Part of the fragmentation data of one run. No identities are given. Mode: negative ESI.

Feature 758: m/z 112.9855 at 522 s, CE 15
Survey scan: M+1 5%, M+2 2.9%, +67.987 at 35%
|MZ|Intensity|
|:---|:---|
|59.941|27|
|75.066|40|
|94.044|62|
|99.926|100|
|99.978|26|
|100.940|25|

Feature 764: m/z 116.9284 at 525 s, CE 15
|MZ|Intensity|
|:---|:---|
|61.075|38|
|99.924|65|
|99.928|46|
|100.128|35|
|100.926|100|
|116.927|80|
|116.932|53|

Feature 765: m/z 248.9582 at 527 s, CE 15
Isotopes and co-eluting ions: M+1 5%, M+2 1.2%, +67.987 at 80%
|MZ|Intensity|
|:---|:---|
|100.651|82|
|232.466|100|

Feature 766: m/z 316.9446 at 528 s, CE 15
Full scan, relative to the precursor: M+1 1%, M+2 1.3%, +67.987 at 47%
|MZ|Intensity|
|:---|:---|
|87.009|75|
|136.896|42|
|151.113|50|
|187.940|50|
|204.201|69|
|210.016|42|
|212.831|29|
|236.092|83|
|298.797|100|
|303.153|27|

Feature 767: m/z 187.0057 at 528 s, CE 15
|MZ|Intensity|
|:---|:---|
|105.034|100|
|107.049|38|
|107.392|34|
|187.003|53|

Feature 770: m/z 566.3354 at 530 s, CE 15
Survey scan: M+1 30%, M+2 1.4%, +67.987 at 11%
|MZ|Intensity|
|:---|:---|
|62.024|4|
|63.978|4|
|112.985|6|
|152.996|11|
|166.056|6|
|167.823|4|
|207.799|5|
|242.074|7|
|252.313|7|
|265.907|5|
|281.246|100|
|282.251|6|
|378.835|4|
|379.219|5|
|399.749|5|
|410.158|5|
|460.784|8|
|462.122|5|
|474.746|5|
|477.546|6|
|480.122|9|
|499.789|5|
|506.319|25|
|506.350|7|
|507.321|12|
|510.312|5|
|523.349|4|
|534.201|6|

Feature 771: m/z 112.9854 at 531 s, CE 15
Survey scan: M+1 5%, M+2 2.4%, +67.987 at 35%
|MZ|Intensity|
|:---|:---|
|55.806|17|
|58.853|12|
|99.926|100|
|100.076|10|

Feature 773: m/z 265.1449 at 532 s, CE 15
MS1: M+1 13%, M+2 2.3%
|MZ|Intensity|
|:---|:---|
|96.960|30|
|99.926|22|
|102.033|21|
|174.961|29|
|178.925|62|
|184.050|22|
|186.871|36|
|200.857|25|
|265.143|100|

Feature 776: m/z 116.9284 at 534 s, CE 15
|MZ|Intensity|
|:---|:---|
|59.903|22|
|65.962|32|
|76.974|28|
|88.932|24|
|94.920|42|
|96.093|22|
|99.927|91|
|99.970|58|
|100.924|27|
|101.927|55|
|116.928|100|

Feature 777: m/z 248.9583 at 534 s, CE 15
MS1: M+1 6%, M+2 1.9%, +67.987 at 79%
|MZ|Intensity|
|:---|:---|
|147.041|100|
|192.287|88|

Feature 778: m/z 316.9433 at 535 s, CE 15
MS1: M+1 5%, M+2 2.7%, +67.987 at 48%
|MZ|Intensity|
|:---|:---|
|99.928|54|
|116.928|43|
|148.901|100|
|155.984|51|
|160.016|49|
|199.855|38|
|201.850|51|
|261.145|51|
|270.216|49|

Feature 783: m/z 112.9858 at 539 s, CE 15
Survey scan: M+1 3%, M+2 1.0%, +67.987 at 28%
|MZ|Intensity|
|:---|:---|
|86.834|28|
|99.927|100|

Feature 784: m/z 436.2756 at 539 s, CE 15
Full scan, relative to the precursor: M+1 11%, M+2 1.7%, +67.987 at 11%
|MZ|Intensity|
|:---|:---|
|87.015|38|
|108.989|61|
|113.028|41|
|152.995|56|
|164.977|72|
|174.863|38|
|216.834|56|
|246.982|51|
|258.166|100|
|267.235|64|
|286.032|54|
|299.258|92|
|304.760|46|
|309.195|56|
|340.200|38|
|349.742|59|
|352.804|56|
|364.445|56|
|369.993|51|
|375.144|44|
|375.163|38|
|377.115|95|
|378.129|67|
|394.078|82|

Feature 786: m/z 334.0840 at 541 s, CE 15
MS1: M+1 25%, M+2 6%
|MZ|Intensity|
|:---|:---|
|87.044|84|
|116.927|35|
|154.896|46|
|192.869|47|
|205.152|65|
|219.849|47|
|223.041|74|
|223.209|42|
|249.217|88|
|265.041|42|
|265.153|100|
|272.082|44|
|290.098|35|
|296.312|40|

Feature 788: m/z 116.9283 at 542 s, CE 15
|MZ|Intensity|
|:---|:---|
|57.013|11|
|71.927|23|
|90.108|10|
|99.925|100|
|116.928|12|

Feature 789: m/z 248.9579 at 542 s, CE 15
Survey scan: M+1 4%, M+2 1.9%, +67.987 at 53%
|MZ|Intensity|
|:---|:---|
|136.935|100|
|147.889|72|
|190.056|76|
|221.060|76|
|223.087|76|
|234.113|80|
|235.115|80|

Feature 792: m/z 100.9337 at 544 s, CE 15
|MZ|Intensity|
|:---|:---|
|83.932|76|
|100.930|100|

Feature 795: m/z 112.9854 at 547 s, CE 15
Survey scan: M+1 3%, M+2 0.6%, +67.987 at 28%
|MZ|Intensity|
|:---|:---|
|82.632|20|
|99.926|100|
|100.925|27|
|107.272|16|

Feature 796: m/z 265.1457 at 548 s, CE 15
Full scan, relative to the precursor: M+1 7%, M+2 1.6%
|MZ|Intensity|
|:---|:---|
|60.910|14|
|96.960|100|
|121.954|19|
|131.071|25|
|140.049|15|
|152.042|16|
|192.071|15|
|193.075|26|
|203.950|24|
|219.065|14|
|234.113|15|
|240.111|21|
|253.092|16|
|265.149|21|

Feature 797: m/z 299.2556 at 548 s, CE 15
|MZ|Intensity|
|:---|:---|
|63.997|1|
|116.928|1|
|126.029|1|
|138.911|1|
|141.127|1|
|141.133|1|
|142.132|1|
|147.066|1|
|155.028|1|
|167.141|2|
|178.890|1|
|183.012|1|
|183.045|1|
|187.938|1|
|190.105|1|
|208.856|1|
|214.918|1|
|251.236|2|
|253.254|3|
|255.258|2|
|276.118|1|
|281.245|3|
|282.248|3|
|291.917|1|
|297.235|1|
|297.243|1|
|299.255|100|

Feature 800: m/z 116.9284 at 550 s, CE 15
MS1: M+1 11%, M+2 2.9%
|MZ|Intensity|
|:---|:---|
|60.951|7|
|64.908|17|
|86.123|57|
|92.947|10|
|99.927|100|
|100.927|6|
|100.933|7|
|101.925|26|
|106.111|17|
|113.998|18|
|116.928|18|

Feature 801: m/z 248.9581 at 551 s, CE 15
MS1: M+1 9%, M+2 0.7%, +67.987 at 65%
|MZ|Intensity|
|:---|:---|
|112.986|56|
|132.056|69|
|136.921|100|
|191.997|56|
|207.136|47|

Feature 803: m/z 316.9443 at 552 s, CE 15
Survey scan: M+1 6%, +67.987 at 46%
|MZ|Intensity|
|:---|:---|
|92.904|33|
|96.960|31|
|99.926|40|
|107.006|40|
|112.985|100|
|121.028|80|
|176.927|44|
|186.934|71|
|216.989|36|
|220.062|56|
|225.221|56|
|232.987|46|
|232.992|33|
|233.986|36|
|253.212|51|

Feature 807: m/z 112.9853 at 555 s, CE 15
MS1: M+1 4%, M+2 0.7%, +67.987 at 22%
|MZ|Intensity|
|:---|:---|
|92.110|19|
|99.926|100|

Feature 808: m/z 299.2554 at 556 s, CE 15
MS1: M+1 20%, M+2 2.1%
|MZ|Intensity|
|:---|:---|
|99.925|14|
|110.934|5|
|112.016|12|
|133.896|11|
|169.160|14|
|197.072|8|
|253.247|14|
|253.254|4|
|299.255|100|

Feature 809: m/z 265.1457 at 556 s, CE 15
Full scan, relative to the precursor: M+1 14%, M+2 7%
|MZ|Intensity|
|:---|:---|
|61.996|8|
|96.962|23|
|117.036|16|
|146.068|13|
|147.079|13|
|174.946|18|
|196.048|18|
|202.977|8|
|265.144|100|

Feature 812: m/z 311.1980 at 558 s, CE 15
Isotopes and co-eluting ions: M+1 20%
|MZ|Intensity|
|:---|:---|
|93.033|7|
|121.133|4|
|183.010|4|
|189.125|6|
|200.851|6|
|203.948|5|
|205.158|100|
|206.161|20|
|311.197|45|

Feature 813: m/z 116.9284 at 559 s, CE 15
|MZ|Intensity|
|:---|:---|
|64.114|56|
|99.923|47|
|100.062|100|
|116.927|47|

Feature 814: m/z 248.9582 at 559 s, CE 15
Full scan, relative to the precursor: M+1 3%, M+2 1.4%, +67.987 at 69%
|MZ|Intensity|
|:---|:---|
|121.029|68|
|148.901|100|
|159.893|70|
|191.018|85|

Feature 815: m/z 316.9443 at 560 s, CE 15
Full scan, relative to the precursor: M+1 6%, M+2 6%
|MZ|Intensity|
|:---|:---|
|102.053|55|
|136.910|36|
|141.045|83|
|145.831|48|
|152.031|52|
|164.895|40|
|176.061|62|
|181.045|74|
|207.852|57|
|237.089|48|
|241.048|90|
|276.040|100|
|277.082|83|
|277.249|90|

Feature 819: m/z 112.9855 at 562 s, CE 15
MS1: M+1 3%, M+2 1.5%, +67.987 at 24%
|MZ|Intensity|
|:---|:---|
|67.579|49|
|99.925|100|
|99.928|31|

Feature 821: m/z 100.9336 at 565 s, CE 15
|MZ|Intensity|
|:---|:---|
|55.170|55|
|69.460|100|
|69.498|43|

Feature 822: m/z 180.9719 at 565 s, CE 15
|MZ|Intensity|
|:---|:---|
|87.595|100|
|116.931|93|

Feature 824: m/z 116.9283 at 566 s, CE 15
|MZ|Intensity|
|:---|:---|
|52.900|14|
|63.988|13|
|68.059|8|
|73.930|17|
|76.056|18|
|76.066|12|
|76.897|14|
|78.965|16|
|97.882|8|
|99.926|100|
|100.923|15|
|101.930|9|
|107.908|18|
|116.929|53|

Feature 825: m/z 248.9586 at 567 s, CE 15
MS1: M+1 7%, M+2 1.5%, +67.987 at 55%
|MZ|Intensity|
|:---|:---|
|112.988|50|
|116.933|90|
|221.103|100|
|230.844|80|

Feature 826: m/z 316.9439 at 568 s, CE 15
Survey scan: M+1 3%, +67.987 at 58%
|MZ|Intensity|
|:---|:---|
|78.959|53|
|106.946|25|
|112.985|100|
|116.928|28|
|116.932|36|
|159.890|52|
|230.034|32|
|233.154|80|
|272.784|27|
|288.065|40|
|290.202|82|
|312.738|28|

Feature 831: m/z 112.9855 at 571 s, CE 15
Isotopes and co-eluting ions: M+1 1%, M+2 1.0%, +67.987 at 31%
|MZ|Intensity|
|:---|:---|
|83.814|12|
|99.926|100|

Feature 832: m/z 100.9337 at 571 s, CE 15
|MZ|Intensity|
|:---|:---|
|83.931|47|
|100.935|100|

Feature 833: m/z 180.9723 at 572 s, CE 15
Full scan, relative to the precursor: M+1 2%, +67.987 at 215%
|MZ|Intensity|
|:---|:---|
|114.932|94|
|119.049|100|

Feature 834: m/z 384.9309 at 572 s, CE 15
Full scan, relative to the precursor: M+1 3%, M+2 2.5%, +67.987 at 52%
|MZ|Intensity|
|:---|:---|
|99.927|27|
|110.069|27|
|114.934|38|
|115.923|29|
|116.926|70|
|125.942|23|
|136.911|27|
|154.881|28|
|166.014|100|
|172.013|28|
|179.047|28|
|179.056|27|
|187.006|39|
|199.847|38|
|199.852|56|
|206.897|73|
|234.079|25|
|239.130|25|
|248.803|38|
|265.147|23|
|274.794|27|
|274.882|55|
|289.085|31|
|299.168|38|
|299.257|39|
|339.195|87|
|341.280|23|
|368.071|28|

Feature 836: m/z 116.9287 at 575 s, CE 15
|MZ|Intensity|
|:---|:---|
|63.965|14|
|72.081|14|
|90.044|17|
|95.035|5|
|99.927|100|
|100.925|7|
|101.995|13|
|102.906|10|
|108.930|14|
|116.932|12|

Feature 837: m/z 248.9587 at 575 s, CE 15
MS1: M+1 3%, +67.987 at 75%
|MZ|Intensity|
|:---|:---|
|123.156|41|
|148.076|83|
|191.057|52|
|220.095|43|
|225.077|100|
|236.780|33|
|245.884|85|

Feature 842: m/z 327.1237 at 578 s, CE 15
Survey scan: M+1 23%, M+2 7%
|MZ|Intensity|
|:---|:---|
|56.043|18|
|70.081|12|
|99.925|15|
|100.934|38|
|102.948|12|
|110.990|25|
|116.929|100|
|123.007|19|
|136.174|21|
|141.141|13|
|145.053|16|
|166.929|21|
|188.849|13|
|193.863|16|
|204.214|13|
|229.160|16|
|244.885|27|
|253.095|13|
|253.101|27|
|255.018|17|
|255.207|24|
|265.126|42|
|284.138|25|
|294.952|13|
|299.256|30|
|300.263|26|
|325.185|19|
|327.126|61|

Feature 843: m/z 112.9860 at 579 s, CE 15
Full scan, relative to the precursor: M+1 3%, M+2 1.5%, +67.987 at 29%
|MZ|Intensity|
|:---|:---|
|74.088|9|
|80.622|9|
|94.570|9|
|99.927|100|

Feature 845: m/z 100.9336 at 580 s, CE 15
|MZ|Intensity|
|:---|:---|
|83.933|100|

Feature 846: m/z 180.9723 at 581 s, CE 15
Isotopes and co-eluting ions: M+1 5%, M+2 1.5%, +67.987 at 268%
|MZ|Intensity|
|:---|:---|
|50.788|39|
|68.014|81|
|91.958|45|
|116.927|100|

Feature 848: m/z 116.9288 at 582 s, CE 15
|MZ|Intensity|
|:---|:---|
|51.991|8|
|84.014|32|
|89.063|7|
|99.927|100|
|100.028|6|
|100.924|16|
|100.928|14|
|101.938|7|
|110.972|6|
|116.929|51|

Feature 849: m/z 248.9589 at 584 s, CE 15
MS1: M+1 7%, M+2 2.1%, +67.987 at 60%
|MZ|Intensity|
|:---|:---|
|112.985|58|
|120.048|92|
|159.891|100|
|234.113|100|

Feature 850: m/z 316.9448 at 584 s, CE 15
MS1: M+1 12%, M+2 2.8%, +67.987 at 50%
|MZ|Intensity|
|:---|:---|
|78.874|39|
|106.044|15|
|112.985|16|
|116.929|100|
|138.908|16|
|202.008|16|
|209.977|26|
|250.943|19|
|270.995|35|
|272.790|22|

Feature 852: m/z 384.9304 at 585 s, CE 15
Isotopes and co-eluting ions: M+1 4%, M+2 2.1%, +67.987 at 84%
|MZ|Intensity|
|:---|:---|
|92.922|25|
|112.986|96|
|113.027|25|
|122.080|52|
|144.923|30|
|146.939|22|
|157.929|27|
|163.046|100|
|184.916|75|
|206.893|21|
|241.075|46|
|266.014|28|
|300.929|44|
|325.182|21|
|331.131|24|
|343.162|51|
|369.767|20|

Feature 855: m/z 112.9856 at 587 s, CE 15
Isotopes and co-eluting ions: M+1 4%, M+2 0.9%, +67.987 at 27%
|MZ|Intensity|
|:---|:---|
|99.925|100|

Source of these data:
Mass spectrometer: Waters SYNAPT G2-S
